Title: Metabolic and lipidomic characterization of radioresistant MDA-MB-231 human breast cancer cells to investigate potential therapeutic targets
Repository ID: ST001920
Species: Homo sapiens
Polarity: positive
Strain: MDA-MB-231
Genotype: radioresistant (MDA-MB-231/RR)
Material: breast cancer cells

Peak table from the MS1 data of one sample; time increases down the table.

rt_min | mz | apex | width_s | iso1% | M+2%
0.50 | 625.2 | 2.0e4 | 7 | - | -
0.50 | 783.4 | 2.0e4 | 5 | - | -
0.50 | 747.4 | 2.4e4 | 3 | - | -
0.50 | 504.5 | 2.3e4 | 6 | - | -
0.50 | 1024.9 | 2.3e4 | 1 | - | -
0.50 | 1036.9 | 1.8e4 | 2 | 86 | -
0.50 | 830.7 | 1.7e4 | 7 | - | -
0.50 | 610.9 | 3.3e4 | 14 | - | -
0.50 | 834.6 | 2.5e4 | 9 | - | -
0.50 | 815.1 | 2.4e4 | 7 | - | -
0.50 | 1008.8 | 2.3e4 | 4 | - | -
0.50 | 828.5 | 1.6e4 | 2 | - | -
0.50 | 720.8 | 2.7e4 | 4 | - | -
0.50 | 774.1 | 1.7e4 | 4 | - | -
0.50 | 764.0 | 1.7e4 | 2 | - | -
0.50 | 537.4 | 1.6e4 | 2 | - | -
0.51 | 733.5 | 3.2e4 | 10 | - | -
0.51 | 784.6 | 3.2e4 | 7 | - | -
0.51 | 563.1 | 2.9e4 | 7 | - | -
0.51 | 590.8 | 2.3e4 | 7 | - | -
0.51 | 718.3 | 2.2e4 | 8 | - | -
0.51 | 791.4 | 1.9e4 | 5 | - | -
0.51 | 1155.9 | 1.9e4 | 2 | - | -
0.51 | 834.8 | 1.7e4 | 1 | - | -
0.51 | 593.8 | 2.5e4 | 9 | - | -
0.51 | 612.0 | 2.5e4 | 11 | - | -
0.51 | 706.4 | 2.2e4 | 7 | - | -
0.51 | 944.1 | 1.9e4 | 3 | - | -
0.51 | 825.3 | 1.8e4 | 4 | - | -
0.51 | 626.7 | 1.7e4 | 0 | - | -
0.51 | 1056.4 | 1.7e4 | 4 | - | -
0.51 | 594.9 | 3.1e4 | 3 | - | -
0.51 | 777.0 | 2.6e4 | 1 | - | -
0.51 | 612.8 | 2.4e4 | 12 | - | -
0.51 | 685.8 | 2.3e4 | 6 | 55 | -
0.51 | 768.2 | 2.2e4 | 1 | - | -
0.51 | 986.1 | 1.9e4 | 3 | - | -
0.51 | 836.3 | 1.9e4 | 2 | - | -
0.51 | 537.2 | 1.8e4 | 9 | - | -
0.51 | 825.7 | 2.7e4 | 3 | 56 | -
0.51 | 746.7 | 2.6e4 | 1 | - | -
0.51 | 1069.6 | 1.9e4 | 1 | - | -
0.51 | 809.3 | 2.1e4 | 8 | - | -
0.51 | 595.9 | 2.1e4 | 14 | - | -
0.51 | 792.5 | 1.7e4 | 7 | - | -
0.52 | 762.5 | 3.0e4 | 10 | - | -
0.52 | 804.8 | 2.9e4 | 3 | - | -
0.52 | 790.0 | 2.6e4 | 5 | - | -
0.52 | 797.2 | 2.3e4 | 5 | - | -
0.52 | 1036.1 | 2.3e4 | 12 | - | -
0.52 | 776.6 | 2.1e4 | 15 | 76 | -
0.52 | 794.4 | 2.1e4 | 6 | - | -
0.52 | 733.3 | 2.0e4 | 2 | - | -
0.52 | 724.3 | 1.9e4 | 2 | - | -
0.52 | 844.2 | 1.9e4 | 2 | - | -
0.52 | 598.7 | 1.8e4 | 10 | - | -
0.52 | 533.2 | 1.7e4 | 6 | - | -
0.52 | 703.6 | 2.3e4 | 5 | - | -
0.52 | 576.9 | 2.2e4 | 17 | - | -
0.52 | 623.1 | 2.1e4 | 14 | - | -
0.52 | 772.5 | 2.0e4 | 3 | - | -
0.52 | 776.5 | 1.9e4 | 5 | - | -
0.52 | 830.8 | 1.7e4 | 12 | - | -
0.52 | 532.1 | 2.7e4 | 5 | - | -
0.52 | 784.3 | 2.2e4 | 1 | - | -
0.52 | 798.2 | 2.2e4 | 13 | - | -
0.52 | 826.0 | 1.8e4 | 8 | 78 | -
0.52 | 625.7 | 1.8e4 | 3 | - | -
0.52 | 833.0 | 2.4e4 | 6 | - | -
0.52 | 783.7 | 2.3e4 | 3 | - | -
0.52 | 706.5 | 2.3e4 | 8 | - | -
0.52 | 833.5 | 2.2e4 | 9 | - | -
0.52 | 508.7 | 2.2e4 | 2 | - | -
0.52 | 1038.7 | 2.0e4 | 5 | 98 | -
0.52 | 893.7 | 1.7e4 | 1 | 89 | -
0.52 | 745.6 | 1.6e4 | 5 | - | -
0.52 | 1036.1 | 2.3e4 | 9 | 83 | -
0.52 | 615.3 | 1.8e4 | 8 | - | -
0.52 | 734.0 | 1.8e4 | 2 | - | -
0.52 | 637.1 | 1.8e4 | 2 | - | -
0.52 | 703.3 | 1.7e4 | 1 | - | -
0.53 | 592.9 | 3.2e4 | 9 | - | -
0.53 | 746.5 | 3.1e4 | 9 | - | -
0.53 | 1038.9 | 2.2e4 | 3 | 60 | -
0.53 | 590.3 | 2.1e4 | 7 | - | -
0.53 | 707.6 | 1.9e4 | 7 | - | -
0.53 | 798.0 | 1.9e4 | 9 | - | -
0.53 | 750.3 | 1.9e4 | 5 | 61 | -
0.53 | 521.9 | 1.8e4 | 4 | - | -
0.53 | 626.5 | 1.7e4 | 4 | - | -
0.53 | 896.4 | 2.6e4 | 4 | 58 | -
0.53 | 704.5 | 2.2e4 | 10 | - | -
0.53 | 769.4 | 2.1e4 | 4 | - | -
0.53 | 766.2 | 2.0e4 | 8 | - | -
0.53 | 1070.9 | 1.8e4 | 3 | - | -
0.53 | 794.8 | 1.7e4 | 4 | - | -
0.53 | 641.4 | 1.6e4 | 1 | - | -
0.53 | 610.2 | 2.7e4 | 2 | - | -
0.53 | 564.3 | 2.2e4 | 7 | - | -
0.53 | 821.3 | 2.1e4 | 9 | - | -
